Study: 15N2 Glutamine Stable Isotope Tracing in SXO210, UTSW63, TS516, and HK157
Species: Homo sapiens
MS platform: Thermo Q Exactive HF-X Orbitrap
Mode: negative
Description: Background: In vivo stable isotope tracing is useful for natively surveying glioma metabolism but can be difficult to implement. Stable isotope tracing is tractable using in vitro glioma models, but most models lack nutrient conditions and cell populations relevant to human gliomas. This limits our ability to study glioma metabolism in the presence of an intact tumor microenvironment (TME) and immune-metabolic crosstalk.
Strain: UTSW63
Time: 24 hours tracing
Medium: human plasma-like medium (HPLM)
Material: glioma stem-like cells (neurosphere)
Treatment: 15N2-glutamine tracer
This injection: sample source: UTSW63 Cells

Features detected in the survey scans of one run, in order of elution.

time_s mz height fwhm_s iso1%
205 198.965 6.4e4 16 -
205 309.170 6.2e4 39 -
205 180.952 5.1e4 90 -
205 185.014 5.1e4 16 -
205 101.042 5.0e4 35 -
205 210.006 4.9e4 55 -
205 136.045 4.9e4 51 -
205 233.924 4.8e4 6 -
205 91.040 4.6e4 54 -
205 171.031 4.5e4 79 -
205 84.009 4.4e4 97 -
205 125.007 4.4e4 35 -
205 244.905 4.2e4 19 -
206 212.077 2.2e5 23 -
206 116.928 2.0e5 20 -
206 124.991 1.5e5 15 -
206 125.996 8.2e4 80 -
206 261.134 6.5e4 22 -
206 270.880 5.2e4 43 -
206 192.005 4.4e4 8 -
206 152.010 4.3e4 33 -
206 137.012 4.3e4 33 -
207 232.924 2.1e5 57 -
207 155.947 4.5e4 49 -
207 154.966 4.4e4 22 -
207 750.544 4.0e4 21 -
208 162.077 3.2e5 20 -
208 371.059 8.9e4 20 -
208 254.961 8.7e4 58 -
208 221.082 4.5e4 36 -
210 135.921 9.2e4 88 -
210 195.014 5.1e4 97 -
210 165.041 4.5e4 9 -
211 140.986 5.4e4 12 -
212 158.911 8.2e4 123 -
212 291.200 5.2e4 75 -
212 183.013 5.1e4 42 -
213 212.078 2.4e5 11 -
213 135.974 8.5e4 67 -
213 212.004 5.3e4 70 -
213 109.988 4.0e4 18 -
214 251.032 2.3e5 185 -
214 212.027 1.4e5 43 -
214 125.002 7.0e4 20 -
214 273.076 6.7e4 120 -
214 137.029 5.9e4 80 -
214 212.005 5.1e4 28 -
214 111.937 4.8e4 79 -
214 92.025 4.6e4 73 -
214 819.595 4.2e4 21 -
214 255.088 4.0e4 23 -
215 285.889 4.5e4 51 -
217 289.011 5.2e4 19 -
217 124.991 4.2e4 35 -
218 154.914 5.7e5 6 -
218 168.993 4.4e4 11 -
218 330.919 4.0e4 22 -
219 158.927 1.5e5 16 -
219 283.048 5.7e4 114 -
220 205.964 5.7e4 14 -
220 117.931 5.2e4 7 -
221 154.914 7.6e5 8 -
221 212.079 2.1e5 5 12
221 140.936 1.4e5 13 -
223 211.964 2.1e5 6 -
223 115.934 1.6e5 21 -
223 116.958 9.5e4 9 -
223 131.908 6.2e4 21 -
223 163.971 4.3e4 54 -
223 101.042 3.8e4 13 -
224 156.912 7.2e4 9 -
224 156.910 6.6e4 13 -
224 148.906 5.8e4 16 -
224 135.915 5.0e4 12 -
224 157.970 4.5e4 9 -
224 173.895 4.1e4 12 -
224 97.968 4.0e4 14 -
225 142.953 3.9e5 18 -
225 269.063 1.6e5 15 -
225 133.004 1.0e5 39 -
225 224.828 7.9e4 16 -
225 178.880 5.3e4 9 -
225 241.072 5.2e4 14 -
226 211.963 2.0e5 8 -
227 73.971 6.5e5 8 -
227 212.016 1.5e5 14 -
227 209.976 7.6e4 25 -
227 200.129 4.9e4 12 -
227 233.103 4.6e4 33 -
227 212.038 4.0e4 34 -
228 93.009 3.5e5 35 -
228 248.080 2.6e5 37 31
228 272.032 2.6e5 97 19
228 190.016 1.5e5 105 -
228 110.981 5.3e4 25 -
230 73.970 7.3e5 16 -
230 119.947 3.1e5 155 -
230 159.102 4.5e4 34 -
231 212.078 2.0e5 12 -
231 96.977 1.5e5 19 -
232 217.026 3.1e5 109 -
232 105.960 1.4e5 26 -
232 94.998 1.0e5 6 -
232 158.046 5.8e4 21 -
232 360.239 5.3e4 12 -
233 96.960 9.4e4 28 -
233 215.092 5.6e4 19 -
233 74.962 4.3e4 33 -
233 174.963 4.1e4 13 -
233 79.957 3.9e4 14 -
234 212.016 1.6e5 12 -
234 72.009 1.1e5 40 -
234 107.996 7.3e4 20 -
234 168.913 7.0e4 29 -
234 212.038 4.7e4 26 -
234 170.019 4.3e4 19 -
235 152.939 8.1e4 42 -
235 327.181 7.8e4 79 -
235 214.028 5.7e4 23 -
235 198.965 5.0e4 13 -
235 218.030 4.7e4 47 -
235 136.969 4.7e4 9 -
235 98.967 4.0e4 28 -
237 211.964 1.9e5 9 -
237 210.913 1.6e5 35 -
237 121.005 9.0e4 12 -
237 185.014 5.7e4 12 -
237 108.983 5.6e4 39 -
237 101.042 5.0e4 9 -
237 99.045 3.9e4 32 -
238 385.974 3.8e5 265 -
238 315.181 8.1e4 9 -
238 217.108 6.8e4 25 -
238 163.015 6.7e4 124 -
238 157.050 6.3e4 22 -
238 93.034 5.2e4 13 -
238 223.919 5.1e4 32 -
238 224.930 4.8e4 20 -
239 212.078 1.7e5 5 -
239 172.929 1.1e5 55 -
239 194.937 6.1e4 45 -
239 127.076 4.1e4 7 -
239 116.962 3.9e4 54 -
240 203.032 5.3e4 14 -
240 150.947 5.1e4 12 -
240 87.060 4.9e4 15 -
241 134.973 2.4e5 56 -
241 212.016 1.4e5 14 -
241 157.989 8.1e4 39 -
241 285.126 4.5e4 6 -
241 190.895 4.0e4 42 -
242 258.921 8.9e4 48 -
242 223.031 5.6e4 22 -
242 269.248 4.7e4 47 -
242 90.010 4.4e4 60 -
244 192.066 1.0e5 16 -
244 198.965 5.2e4 9 -
244 136.969 5.0e4 12 -
244 164.984 4.5e4 27 -
244 257.176 3.9e4 5 -
245 125.024 9.8e4 57 -
245 180.926 5.3e4 29 -
245 384.830 5.0e4 78 -
245 185.014 4.4e4 18 -
246 234.981 2.0e5 100 -
246 148.015 1.5e5 96 -
246 198.954 1.2e5 47 -
248 194.940 8.0e4 73 -
248 224.829 7.9e4 25 -
248 109.026 4.6e4 26 -
248 101.080 4.4e4 27 -
248 154.936 3.9e4 38 -
249 73.041 6.2e4 33 -
249 137.991 5.7e4 45 -
249 117.055 5.6e4 25 -
249 240.904 4.8e4 87 -
251 192.957 2.1e5 88 -
251 168.985 8.2e4 45 -
252 898.496 4.7e4 20 -
253 211.965 1.3e5 19 -
254 166.054 7.3e5 13 -
254 190.054 1.6e5 15 -
254 105.017 6.6e4 27 -
254 843.442 4.8e4 19 -
255 138.987 2.9e5 48 -
255 168.949 9.8e4 21 -
255 198.965 8.1e4 66 -
255 215.021 6.9e4 12 -
255 101.042 5.0e4 18 -
257 160.969 5.1e4 31 -
257 220.936 4.2e4 32 -
258 76.970 5.9e5 15 -
258 96.977 1.1e5 49 -
258 296.006 9.2e4 55 -
258 843.943 4.3e4 22 -
259 74.033 7.9e4 46 -
259 133.050 6.5e4 12 -
259 720.897 6.0e4 16 113
259 385.109 4.0e4 21 -
260 212.027 8.4e4 33 -
